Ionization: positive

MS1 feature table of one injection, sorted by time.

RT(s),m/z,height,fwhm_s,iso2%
115,189.967,2.5e1,4,-
115,269.576,1.4e1,4,-
115,221.095,1.3e1,6,-
115,133.985,1.2e1,10,-
115,468.107,8.4e0,7,-
116,297.104,3.1e1,18,-
117,128.964,1.1e1,14,-
117,100.963,9.1e0,7,-
118,104.114,8.1e0,4,-
120,454.143,3.3e1,7,-
120,426.136,3.0e1,9,-
120,490.046,2.0e1,9,-
120,358.117,9.1e0,11,-
121,267.996,3.0e1,8,-
121,547.021,2.2e1,6,-
121,291.190,2.1e1,7,-
121,746.100,1.9e1,8,-
122,436.124,2.6e1,4,-
122,408.134,1.7e1,10,-
122,145.062,1.5e1,12,-
122,730.086,9.1e0,8,-
123,100.018,1.4e1,19,-
124,182.971,1.6e1,10,-
127,267.915,1.0e1,14,-
128,104.114,6.6e0,10,-
129,108.966,1.1e1,11,-
130,179.077,7.1e0,6,-
130,381.125,4.1e0,8,-
131,139.997,2.9e1,19,-
131,142.999,2.4e1,46,-
131,144.968,9.0e0,7,-
133,140.960,2.2e1,7,-
133,147.962,1.3e1,12,-
134,137.972,1.9e1,12,-
134,221.103,9.6e0,7,-
134,187.998,8.1e0,10,-
135,154.977,2.9e1,23,-
135,133.984,2.4e1,17,-
135,484.151,1.3e1,6,-
135,158.012,1.2e1,5,-
